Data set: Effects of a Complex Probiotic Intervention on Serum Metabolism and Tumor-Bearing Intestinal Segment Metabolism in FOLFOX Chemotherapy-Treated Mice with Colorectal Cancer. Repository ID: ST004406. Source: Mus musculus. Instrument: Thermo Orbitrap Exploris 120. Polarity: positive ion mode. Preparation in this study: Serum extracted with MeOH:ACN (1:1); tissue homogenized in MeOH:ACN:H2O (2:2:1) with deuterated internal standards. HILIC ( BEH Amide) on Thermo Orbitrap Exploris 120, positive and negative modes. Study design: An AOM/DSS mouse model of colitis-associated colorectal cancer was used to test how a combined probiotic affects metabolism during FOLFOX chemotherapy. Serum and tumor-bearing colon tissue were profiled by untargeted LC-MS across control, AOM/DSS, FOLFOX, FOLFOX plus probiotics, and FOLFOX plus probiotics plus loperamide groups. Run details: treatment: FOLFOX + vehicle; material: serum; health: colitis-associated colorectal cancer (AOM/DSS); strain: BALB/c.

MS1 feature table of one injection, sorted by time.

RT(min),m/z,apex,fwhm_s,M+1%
0.75,686.201,2.2e5,29,-
0.75,251.077,2.1e5,5,-
0.75,496.420,2.0e5,55,-
0.75,206.066,1.9e5,26,-
0.75,854.558,1.7e5,25,-
0.75,128.071,1.6e5,27,-
0.75,844.638,1.5e5,3,-
0.76,108.056,1.8e6,29,-
0.76,218.092,1.6e6,27,-
0.76,171.149,7.7e5,33,-
0.76,122.071,6.8e5,39,-
0.76,795.570,5.8e5,12,-
0.76,181.097,2.9e5,5,-
0.76,337.274,2.1e5,8,-
0.76,140.082,2.1e5,7,-
0.76,795.069,2.1e5,15,-
0.76,670.578,1.9e5,25,66
0.76,714.468,1.3e5,6,-
0.76,640.565,1.2e5,16,-
0.78,137.071,5.5e5,20,-
0.78,272.185,5.3e5,14,-
0.78,246.243,5.1e5,5,-
0.78,500.304,4.9e5,11,-
0.78,767.541,4.1e5,13,-
0.78,344.316,3.2e5,5,-
0.78,124.087,2.9e5,31,-
0.78,146.980,2.5e5,25,-
0.78,475.283,2.4e5,11,-
0.78,540.446,2.3e5,35,-
0.78,808.076,2.3e5,10,52
0.78,199.180,2.2e5,31,-
0.78,167.093,2.0e5,4,-
0.78,517.331,1.4e5,7,-
0.78,141.102,1.2e5,7,-
0.79,245.095,2.9e5,5,-
0.79,211.119,2.5e5,5,-
0.79,865.529,1.8e5,20,-
0.79,295.165,1.6e5,6,-
0.79,105.066,1.3e5,3,-
0.79,583.254,1.1e5,4,-
0.79,85.076,1.0e5,6,-
0.79,195.123,1.0e5,15,-
0.79,464.283,9.9e4,6,-
0.80,139.050,9.1e5,5,-
0.80,820.639,2.6e5,12,-
0.80,411.322,1.8e5,15,-
0.80,818.629,1.4e5,11,-
0.80,780.587,1.1e5,9,-
0.80,172.153,1.1e5,9,-
0.81,177.066,5.1e5,27,-
0.81,570.457,3.1e5,41,-
0.81,191.082,3.0e5,30,-
0.81,685.203,2.7e5,58,-
0.81,118.086,2.3e5,31,-
0.81,294.169,1.3e5,3,-
0.81,536.165,1.1e5,24,-
0.81,467.277,1.0e5,17,-
0.82,186.221,1.1e6,63,15
0.82,482.404,2.2e5,44,-
0.82,883.516,1.9e5,10,-
0.82,533.286,1.7e5,15,-
0.82,228.196,1.7e5,22,-
0.82,802.548,1.1e5,7,-
0.83,125.071,1.7e6,33,-
0.83,173.071,8.0e5,33,-
0.83,90.055,3.3e5,31,-
0.83,81.045,2.8e5,33,-
0.83,97.040,2.8e5,29,-
0.83,178.071,2.5e5,33,-
0.83,478.197,1.4e5,11,-
0.83,335.221,1.3e5,11,-
0.84,209.023,1.2e5,9,-
0.85,88.076,1.5e6,25,-
0.85,114.091,4.1e5,35,-
0.85,172.087,3.9e5,32,-
0.85,333.206,3.1e5,2,-
0.85,102.091,2.3e5,35,-
0.85,881.505,2.3e5,13,-
0.85,344.228,1.9e5,31,-
0.85,237.148,1.7e5,6,-
0.85,867.542,1.2e5,21,-
0.85,556.442,1.2e5,24,-
0.85,128.082,8.9e4,4,-
0.86,86.953,1.3e6,7,-
0.86,829.555,1.1e6,19,-
0.86,144.982,5.7e5,26,-
0.86,846.532,4.6e5,23,-
0.86,226.159,3.8e5,63,-
0.86,831.571,2.7e5,8,-
0.86,180.088,2.3e5,8,-
0.86,235.119,1.7e5,5,-
0.86,174.128,1.6e5,31,-
0.86,909.534,1.6e5,20,-
0.86,789.552,1.3e5,7,-
0.86,132.987,1.2e5,7,-
0.86,495.307,9.0e4,3,-
0.86,175.985,8.2e4,3,-
0.87,109.059,1.1e5,15,-
0.87,70.065,1.0e5,3,-
0.87,390.156,9.5e4,17,-
0.87,841.575,8.0e4,9,-
0.89,170.071,3.7e5,30,-
0.89,191.077,3.3e5,5,-
0.89,169.061,2.4e5,39,-
0.89,154.097,2.2e5,6,-
0.89,188.201,2.1e5,5,-
0.89,790.558,2.0e5,7,-
0.89,725.559,1.9e5,23,-
0.89,188.082,1.6e5,26,-
0.89,219.076,1.5e5,23,-
0.89,227.994,1.4e5,9,-
0.89,284.078,1.1e5,5,-
0.89,162.055,1.1e5,5,-
0.89,802.627,1.0e5,15,-
0.90,202.216,1.1e6,7,13
0.90,524.371,7.2e5,23,30
0.90,213.059,5.0e5,5,-
0.90,610.183,4.2e5,60,-
0.90,770.481,3.0e5,14,50
0.90,253.093,2.8e5,5,-
0.90,287.077,2.6e5,27,-
0.90,678.469,2.4e5,17,-
0.90,175.050,2.2e5,25,-
0.90,493.292,2.2e5,17,-
0.90,326.080,1.8e5,7,-
0.90,510.290,1.8e5,17,-
0.90,885.553,1.6e5,20,-
0.90,700.572,1.5e5,27,-
0.90,148.072,1.5e5,4,-
0.90,88.039,1.5e5,5,-
0.90,88.022,1.4e5,25,-
0.90,201.062,1.4e5,3,-
0.90,566.514,1.4e5,23,-
0.90,89.071,1.3e5,23,-
0.90,522.355,1.2e5,5,-
0.90,189.066,1.2e5,24,-
0.90,696.480,1.1e5,10,-
0.90,717.590,9.5e4,8,-
0.90,91.618,8.9e4,5,-
0.91,820.525,9.0e5,22,-
0.91,175.086,8.1e5,34,-
0.91,826.560,6.5e5,12,28
0.91,83.060,6.5e5,44,-
0.91,137.046,4.9e5,7,-
0.91,491.277,4.5e5,18,39
0.91,192.050,4.0e5,14,-
0.91,822.536,3.5e5,13,44
0.91,130.065,3.3e5,30,-
0.91,110.071,3.3e5,38,-
0.91,772.527,2.9e5,9,55
0.91,112.059,2.3e5,40,-
0.91,658.510,2.0e5,39,-
0.91,307.107,1.9e5,28,-
0.91,229.033,1.9e5,5,-
0.91,920.586,1.7e5,27,-
0.91,174.066,1.7e5,35,-
0.91,329.139,1.5e5,11,-
0.91,547.244,1.4e5,13,-
0.91,409.306,1.4e5,16,-
0.91,456.115,1.3e5,14,-
0.91,291.113,1.2e5,24,-
0.91,314.269,1.1e5,7,-
0.91,438.104,1.0e5,11,-
0.91,165.066,8.7e4,5,-
0.92,848.557,8.0e5,28,53
0.92,872.557,6.6e5,27,51
0.92,856.583,6.0e5,27,63
0.92,300.253,3.7e5,5,-
0.92,511.303,3.5e5,16,-
0.92,357.279,2.7e5,3,-
0.92,750.566,2.5e5,14,64
0.92,904.585,2.5e5,32,-
0.92,531.269,2.1e5,11,-
0.92,147.055,2.0e5,31,-
0.92,473.266,1.9e5,19,-
0.92,306.124,1.5e5,27,-
0.92,106.040,1.2e5,13,-
0.92,738.590,1.1e5,5,-
0.92,803.629,1.1e5,6,-
0.92,430.377,1.0e5,13,-
0.92,794.618,1.0e5,9,-
0.92,391.284,9.3e4,15,-
0.92,179.064,9.3e4,20,-
0.92,371.083,8.8e4,3,-
0.93,341.073,9.9e5,5,15
0.93,902.576,9.5e5,31,-
0.93,145.076,6.3e5,7,-
0.93,457.023,3.2e5,5,-
0.93,222.058,2.0e5,9,-
0.93,379.028,2.0e5,4,-
0.93,113.046,1.4e5,23,-
0.93,847.533,1.3e5,12,-
0.93,258.984,1.2e5,5,-
0.93,118.068,1.1e5,18,-
0.93,363.055,1.1e5,3,-
0.93,307.094,1.0e5,11,-
0.93,126.066,7.6e4,7,-
0.94,130.159,1.4e6,5,8
0.94,509.288,6.9e5,17,-
0.94,385.306,2.6e5,17,-
0.94,441.049,2.2e5,6,-
0.94,85.028,1.7e5,29,-
0.94,234.206,1.7e5,3,-
0.94,270.112,1.4e5,21,-
0.94,485.287,1.4e5,17,-
0.94,679.473,1.3e5,11,-
0.94,317.316,1.0e5,3,-
0.94,274.958,9.5e4,3,-
0.94,726.559,8.6e4,9,-
0.95,274.093,2.0e5,26,-
0.95,596.415,1.2e5,15,-
0.96,150.112,3.1e6,4,7
0.96,903.580,4.8e5,31,-
0.96,268.083,2.1e5,5,-
0.96,884.564,1.1e5,14,-
0.96,527.435,8.6e4,13,-
0.96,96.044,8.5e4,6,-
0.96,256.263,8.4e4,7,-
0.97,305.085,3.9e5,5,-
0.97,120.065,3.0e5,28,-
0.97,650.439,2.9e5,19,38
0.97,126.055,1.8e5,31,-
0.97,115.039,9.4e4,11,-
0.97,662.439,9.4e4,8,-
0.97,162.055,8.9e4,9,-
0.99,151.061,1.4e6,6,8
0.99,86.096,1.4e6,7,-
0.99,218.211,1.0e6,5,12
0.99,283.104,9.6e5,6,13
0.99,321.059,6.0e5,6,-
0.99,200.997,2.0e5,27,-
0.99,310.222,1.5e5,3,-
0.99,157.975,1.0e5,17,-
0.99,226.068,9.4e4,5,-
0.99,176.082,9.0e4,10,-
0.99,118.123,8.2e4,5,-
1.00,138.055,7.5e5,7,-
1.00,186.076,7.3e5,5,-
1.00,283.094,4.9e5,11,-
1.00,168.065,2.8e5,7,-
1.00,144.065,1.2e5,11,-
1.00,70.065,1.1e5,10,-
1.00,816.574,1.1e5,7,-
1.00,219.174,8.8e4,13,-
1.00,169.076,8.6e4,6,-
1.01,158.012,3.1e5,23,-
1.01,282.191,1.7e5,3,-
1.01,431.265,1.5e5,9,-
1.01,453.343,1.3e5,13,-
1.01,127.039,1.3e5,7,-
1.01,262.237,8.6e4,3,-
1.02,122.081,5.8e5,31,-
1.02,165.051,2.5e5,22,-
1.02,98.975,1.5e5,20,-
1.02,286.237,1.4e5,9,-
1.02,139.915,1.2e5,6,-
1.02,312.253,1.2e5,8,-
1.02,194.117,1.1e5,3,-
1.02,85.076,1.1e5,13,-
1.02,184.003,9.3e4,6,-
1.03,218.081,4.8e5,5,-
1.03,199.001,4.7e5,30,-
1.03,181.028,3.9e5,23,-
1.03,375.130,2.4e5,8,-
1.03,146.081,9.7e4,11,-
1.03,352.321,8.3e4,6,-
1.03,123.092,7.6e4,5,-
1.03,541.450,7.5e4,5,-
1.04,140.002,7.9e5,23,-
1.04,235.108,6.9e5,5,15
1.04,596.343,5.0e5,14,37
1.04,199.999,3.1e5,15,-
1.04,526.431,2.6e5,39,-
1.04,513.471,2.3e5,13,-
1.04,176.070,1.3e5,5,-
1.04,179.118,9.2e4,9,-
1.05,140.118,4.8e5,30,-
1.05,100.076,2.5e5,15,-
1.05,184.064,1.5e5,5,-
1.05,74.099,9.3e4,4,-
1.05,176.983,7.9e4,7,-
1.06,158.972,1.7e5,15,-
1.06,929.504,9.1e4,7,-
1.06,538.483,9.1e4,7,-
1.06,224.076,6.1e4,5,-
1.07,252.002,1.2e5,4,-
1.07,293.029,1.1e5,5,-
1.07,277.068,1.1e5,4,-
1.07,284.222,1.1e5,6,-
1.07,72.044,9.6e4,11,-
1.07,152.070,8.0e4,11,-
1.08,512.467,6.8e5,13,-
1.08,249.028,3.1e5,6,-
1.08,142.035,1.1e5,11,-
1.08,142.123,8.8e4,10,-
1.08,766.575,8.0e4,5,-
1.08,217.107,7.4e4,3,-
1.10,176.074,1.1e5,9,-
1.10,745.589,8.7e4,8,-
1.10,900.560,6.9e4,9,-
1.11,127.098,4.4e5,20,-
1.11,136.062,4.2e5,7,-
1.11,87.055,2.7e5,40,-
1.11,851.639,1.5e5,18,-
1.11,520.508,8.2e4,8,-
1.12,111.055,2.9e6,21,-
1.12,845.592,7.1e5,7,50
1.12,554.324,6.2e5,7,32
1.12,827.605,5.8e5,7,56
1.12,510.355,4.5e5,11,32
1.12,510.452,3.6e5,13,-
1.12,843.577,3.5e5,7,68
1.12,162.066,3.0e5,21,-
1.12,855.635,2.7e5,6,69
1.12,257.067,2.4e5,24,-
1.12,416.300,2.3e5,5,-
1.12,409.199,1.7e5,5,-
1.12,871.607,1.6e5,5,-
1.12,815.548,1.6e5,7,-
1.12,204.086,1.5e5,6,-
1.12,482.324,1.3e5,11,-
1.12,137.107,1.2e5,19,-
1.12,317.211,1.1e5,5,-
1.13,324.059,3.2e6,3,11
1.13,308.085,1.8e6,3,-
1.13,847.607,5.1e5,6,60
1.13,571.200,2.7e5,3,-
1.13,150.076,2.6e5,19,-
1.13,799.578,2.0e5,4,-
1.13,331.204,1.9e5,9,-
1.13,98.071,1.7e5,30,-
1.13,530.323,1.1e5,5,-
1.14,267.058,6.2e5,3,-
1.14,807.536,2.5e5,9,-
1.14,359.192,2.3e5,4,-
1.14,92.629,1.7e5,9,-
1.14,213.148,9.7e4,3,-
1.15,257.113,2.4e6,5,11
1.15,112.050,2.1e6,5,-
1.15,89.962,8.6e5,18,-
1.15,90.073,4.0e5,18,-
1.15,786.638,3.6e5,11,-
1.15,89.625,2.3e5,10,-
1.15,335.221,2.3e5,7,-
1.15,96.922,2.2e5,13,-
1.15,730.596,2.1e5,31,-
1.15,484.436,2.1e5,12,-
1.15,86.399,2.1e5,13,-
1.15,337.142,1.9e5,7,-
1.15,91.966,1.9e5,7,-
1.15,155.058,1.9e5,3,-
1.15,90.410,1.6e5,32,-
1.15,628.537,1.6e5,29,-
1.15,753.592,1.5e5,9,-
1.15,496.339,1.5e5,27,-
1.15,361.201,1.5e5,3,-
1.15,511.455,1.4e5,9,-
1.15,907.527,1.4e5,23,-
1.15,841.715,1.3e5,8,-
1.15,114.893,1.3e5,3,-
1.15,86.511,1.1e5,5,-
1.16,245.077,1.5e6,5,-
1.16,79.452,8.9e5,3,-
1.16,79.230,8.5e5,3,-
1.16,79.008,7.1e5,3,-
1.16,737.990,6.7e5,13,-
1.16,299.088,6.2e5,25,-
1.16,218.138,3.5e5,5,-
1.16,74.098,2.7e5,8,-
1.16,366.081,2.7e5,11,-
1.16,414.141,2.2e5,27,-
1.16,160.060,1.6e5,25,-
1.16,80.948,1.5e5,9,-
1.16,165.066,1.5e5,7,-
1.16,822.656,1.4e5,7,-
1.16,823.666,1.3e5,7,-
1.16,571.461,1.2e5,20,-
1.17,730.002,6.7e5,11,-
1.17,220.108,2.5e5,44,-
1.17,262.103,2.3e5,3,-
1.17,288.005,1.5e5,3,-
1.19,731.999,1.2e6,13,-
1.19,735.993,1.2e6,11,-
1.19,809.587,6.0e5,3,-
1.19,718.021,5.6e5,16,-
1.19,739.101,5.1e5,12,-
1.19,743.095,4.9e5,10,-
1.19,720.019,4.7e5,19,-
1.19,716.024,4.2e5,19,-
1.19,745.092,2.6e5,13,-
1.19,291.999,1.7e5,4,-
1.19,728.005,1.6e5,4,-
1.19,672.525,1.4e5,28,-
1.19,313.078,1.3e5,5,-
1.20,283.050,3.2e6,22,-
1.20,287.044,3.2e6,22,-
1.20,442.059,1.3e6,22,-
1.20,551.061,1.2e6,20,-
1.20,658.066,9.1e5,32,-
1.20,870.079,6.1e5,26,-
